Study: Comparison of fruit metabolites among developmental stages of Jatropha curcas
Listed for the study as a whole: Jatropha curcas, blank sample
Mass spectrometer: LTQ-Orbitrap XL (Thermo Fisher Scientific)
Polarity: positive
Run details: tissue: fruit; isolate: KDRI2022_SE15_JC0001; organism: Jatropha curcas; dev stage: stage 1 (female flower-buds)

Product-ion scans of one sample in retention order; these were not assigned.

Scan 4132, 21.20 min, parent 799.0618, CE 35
244.9755 | 41; 273.0376 | 50; 275.0347 | 41;
319.0187 | 103; 337.0223 | 1000; 338.0504 | 121;
463.1108 | 75; 780.9868 | 78

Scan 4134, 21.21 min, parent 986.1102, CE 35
780.9396 | 53; 798.8992 | 1000

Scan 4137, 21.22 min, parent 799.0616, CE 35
235.1368 | 43; 245.0005 | 46; 273.0348 | 51;
274.9940 | 47; 319.0170 | 109; 337.0719 | 1000;
338.0819 | 126; 445.0255 | 46; 463.0061 | 78;
780.9409 | 91

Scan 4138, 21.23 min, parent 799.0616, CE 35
235.0462 | 43; 273.0149 | 47; 275.1541 | 42;
319.0486 | 103; 337.0380 | 1000; 338.0739 | 139;
463.0511 | 78; 780.9481 | 105

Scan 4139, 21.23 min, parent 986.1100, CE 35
781.1301 | 44; 798.9691 | 1000

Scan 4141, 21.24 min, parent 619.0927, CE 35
191.1428 | 143; 209.0959 | 64; 213.0802 | 57;
233.1415 | 42; 237.0763 | 1000; 261.0389 | 228;
279.1489 | 324; 297.0341 | 78; 431.0880 | 54;
449.0421 | 940

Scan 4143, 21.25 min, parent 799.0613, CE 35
273.1116 | 51; 319.0334 | 128; 337.0363 | 1000;
338.0700 | 108; 463.0975 | 76; 780.8690 | 94

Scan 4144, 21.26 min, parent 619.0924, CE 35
191.1203 | 141; 209.1378 | 59; 213.0557 | 56;
237.0839 | 1000; 261.0475 | 218; 278.9847 | 337;
296.9364 | 69; 430.9661 | 55; 448.4510 | 106;
449.0575 | 792

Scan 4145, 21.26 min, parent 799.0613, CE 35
273.0469 | 54; 275.1100 | 44; 319.0248 | 109;
337.0196 | 1000; 338.0531 | 128; 463.0862 | 67;
780.9078 | 81

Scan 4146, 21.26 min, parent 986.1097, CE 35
780.9708 | 51; 798.9929 | 1000

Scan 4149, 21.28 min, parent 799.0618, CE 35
273.0803 | 59; 275.0156 | 52; 301.0109 | 40;
319.0225 | 119; 337.0378 | 1000; 338.0809 | 120;
463.0898 | 60; 781.0035 | 108

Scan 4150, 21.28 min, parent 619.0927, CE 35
191.1539 | 128; 209.1237 | 58; 213.0656 | 43;
237.0221 | 1000; 261.0816 | 224; 279.0319 | 317;
297.0427 | 75; 430.9905 | 62; 449.0034 | 818

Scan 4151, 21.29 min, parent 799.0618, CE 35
273.0037 | 48; 319.0202 | 108; 337.0333 | 1000;
338.0714 | 135; 463.0494 | 66; 780.9267 | 91

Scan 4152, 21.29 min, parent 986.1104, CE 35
780.9646 | 45; 799.0007 | 1000

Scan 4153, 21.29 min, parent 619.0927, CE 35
191.1291 | 91; 192.0695 | 75; 213.0237 | 87;
214.1208 | 48; 234.0008 | 51; 237.0298 | 645;
238.1371 | 428; 261.0917 | 151; 262.0044 | 171;
278.9418 | 259; 280.0463 | 265; 297.0933 | 96;
298.0803 | 73; 432.0220 | 78; 449.0270 | 432;
450.1261 | 1000; 467.9877 | 45

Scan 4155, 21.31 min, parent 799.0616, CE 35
245.0645 | 45; 273.0412 | 52; 319.0836 | 109;
336.9858 | 1000; 338.0561 | 110; 463.1419 | 63;
780.8661 | 106

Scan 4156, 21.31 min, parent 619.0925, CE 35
191.0377 | 129; 209.0901 | 60; 237.0801 | 1000;
261.1026 | 188; 279.0339 | 302; 297.1133 | 75;
430.9587 | 65; 448.9871 | 904

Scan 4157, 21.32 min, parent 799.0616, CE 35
273.0538 | 45; 275.1008 | 42; 319.0669 | 99;
337.0848 | 1000; 338.1110 | 125; 463.0780 | 59;
780.9549 | 85

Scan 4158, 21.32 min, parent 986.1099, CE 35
780.9427 | 49; 798.9813 | 1000

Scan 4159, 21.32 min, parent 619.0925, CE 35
190.9625 | 77; 191.9790 | 90; 209.1069 | 48;
213.0472 | 67; 214.1027 | 101; 237.0323 | 545;
238.0720 | 431; 261.0168 | 229; 262.0952 | 120;
278.9549 | 248; 280.0853 | 213; 297.0038 | 96;
297.9282 | 58; 431.9724 | 71; 449.0755 | 384;
450.0574 | 1000; 468.1578 | 47; 553.7943 | 51

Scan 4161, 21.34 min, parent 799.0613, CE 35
273.0066 | 45; 275.1530 | 46; 319.0354 | 114;
337.0377 | 1000; 338.0241 | 108; 463.0052 | 68;
780.8918 | 93

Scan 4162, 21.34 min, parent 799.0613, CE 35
273.0406 | 60; 275.0449 | 55; 319.0173 | 92;
337.0353 | 1000; 338.0741 | 140; 445.0075 | 47;
463.0527 | 61; 780.9356 | 93

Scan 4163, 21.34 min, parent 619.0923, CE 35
191.0450 | 133; 209.1710 | 66; 237.0799 | 1000;
261.0792 | 209; 278.9961 | 349; 296.9503 | 75;
430.9636 | 80; 448.9676 | 937; 600.7455 | 51

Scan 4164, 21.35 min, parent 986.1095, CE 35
781.0006 | 51; 798.9404 | 1000

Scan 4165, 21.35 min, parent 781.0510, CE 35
234.9884 | 60; 245.0591 | 77; 273.1288 | 95;
301.0953 | 53; 318.9991 | 284; 337.0447 | 1000;
445.1257 | 152

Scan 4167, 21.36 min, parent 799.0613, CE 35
273.1015 | 48; 275.1296 | 51; 319.0001 | 101;
337.0602 | 1000; 338.0985 | 124; 445.1342 | 46;
463.0396 | 67; 780.9731 | 107

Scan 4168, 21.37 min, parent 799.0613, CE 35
273.1122 | 51; 275.1183 | 44; 318.9828 | 100;
336.9915 | 1000; 338.0815 | 128; 462.9893 | 65;
780.9559 | 109

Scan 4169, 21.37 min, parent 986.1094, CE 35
780.9800 | 46; 798.9637 | 1000

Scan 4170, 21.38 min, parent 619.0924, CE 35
191.0152 | 80; 209.1678 | 49; 233.0384 | 41;
237.0831 | 757; 261.0411 | 226; 278.9841 | 296;
297.0755 | 56; 304.9527 | 55; 430.9776 | 83;
449.0102 | 1000; 450.1260 | 41; 600.9597 | 87

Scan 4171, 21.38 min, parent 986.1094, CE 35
798.9385 | 207; 799.9884 | 1000

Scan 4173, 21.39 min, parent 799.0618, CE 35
273.0820 | 59; 275.1042 | 53; 319.0385 | 105;
337.0370 | 1000; 338.1282 | 112; 463.1072 | 58;
780.9501 | 100

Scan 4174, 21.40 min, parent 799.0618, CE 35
273.0714 | 53; 275.0897 | 49; 318.9872 | 112;
337.0321 | 1000; 338.0113 | 125; 463.1123 | 64;
780.9617 | 88

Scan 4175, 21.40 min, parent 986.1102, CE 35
781.0515 | 45; 798.9258 | 1000

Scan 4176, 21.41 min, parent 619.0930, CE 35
191.1037 | 69; 233.1437 | 54; 237.0540 | 510;
261.0042 | 195; 278.9731 | 224; 297.0109 | 62;
304.9592 | 89; 431.0742 | 65; 449.0517 | 1000;
450.0068 | 72; 466.8331 | 70; 600.8298 | 96

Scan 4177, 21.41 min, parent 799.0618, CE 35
235.0132 | 40; 245.1141 | 45; 273.0052 | 63;
274.2045 | 48; 275.1067 | 79; 318.9933 | 143;
320.0727 | 84; 321.1627 | 86; 337.0412 | 1000;
338.0352 | 640; 339.1139 | 644; 463.0465 | 52;
463.9557 | 49; 465.1240 | 69; 764.8986 | 59;
782.9188 | 275

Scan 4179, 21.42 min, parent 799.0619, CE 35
273.0244 | 54; 275.0278 | 54; 319.0605 | 99;
337.0227 | 1000; 338.1570 | 108; 463.0361 | 57;
780.9807 | 100

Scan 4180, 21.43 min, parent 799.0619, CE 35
273.0764 | 58; 275.0812 | 45; 319.0411 | 111;
337.0490 | 1000; 338.0630 | 132; 445.0014 | 44;
463.0555 | 63; 780.9495 | 99

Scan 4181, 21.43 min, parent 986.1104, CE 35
781.0082 | 46; 798.9554 | 1000

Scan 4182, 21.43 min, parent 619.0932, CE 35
191.0146 | 40; 233.0458 | 63; 237.0879 | 275;
261.0937 | 177; 278.9601 | 167; 297.0234 | 55;
304.9566 | 114; 430.9982 | 53; 449.0146 | 1000;
450.0754 | 63; 466.8950 | 68; 600.8521 | 91

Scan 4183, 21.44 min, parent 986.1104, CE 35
781.2643 | 54; 782.0995 | 56; 799.1406 | 337;
800.0742 | 1000

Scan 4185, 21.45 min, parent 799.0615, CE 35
273.0016 | 50; 275.1280 | 50; 301.0789 | 47;
319.0332 | 87; 337.0707 | 1000; 338.0436 | 102;
463.0038 | 74; 780.9676 | 109

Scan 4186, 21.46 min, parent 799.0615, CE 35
245.0600 | 41; 275.1612 | 51; 319.0466 | 95;
337.0359 | 1000; 338.0378 | 148; 463.0780 | 53;
780.9314 | 93

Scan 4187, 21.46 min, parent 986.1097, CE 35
781.0695 | 41; 798.9513 | 1000

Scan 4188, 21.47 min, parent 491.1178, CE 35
147.1737 | 56; 321.1340 | 131; 327.0059 | 41;
473.0459 | 1000; 474.1966 | 48

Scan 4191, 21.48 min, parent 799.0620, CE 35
245.0993 | 40; 273.0815 | 54; 275.0907 | 52;
319.0683 | 92; 337.0379 | 1000; 338.0810 | 122;
463.0276 | 54; 780.9294 | 104

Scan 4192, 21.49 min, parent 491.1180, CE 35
147.0735 | 47; 321.1796 | 129; 473.0313 | 1000;
474.1778 | 98

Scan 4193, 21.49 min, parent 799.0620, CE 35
273.0432 | 55; 275.1338 | 52; 319.0084 | 113;
336.9894 | 1000; 338.0086 | 128; 463.0794 | 66;
780.8852 | 109

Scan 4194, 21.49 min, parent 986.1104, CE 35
780.9397 | 51; 798.9409 | 1000

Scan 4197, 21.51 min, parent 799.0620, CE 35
245.0286 | 45; 273.0583 | 46; 275.0708 | 48;
319.0177 | 113; 337.0211 | 1000; 338.0935 | 104;
463.0075 | 59; 780.9321 | 104

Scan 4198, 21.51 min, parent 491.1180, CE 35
147.1429 | 53; 321.1500 | 130; 326.9839 | 46;
420.2616 | 52; 473.0995 | 1000; 474.2076 | 210

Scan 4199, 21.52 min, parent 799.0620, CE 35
245.1148 | 41; 273.0792 | 53; 275.0204 | 54;
319.0394 | 96; 337.0070 | 1000; 338.0636 | 142;
463.0433 | 54; 780.9941 | 84
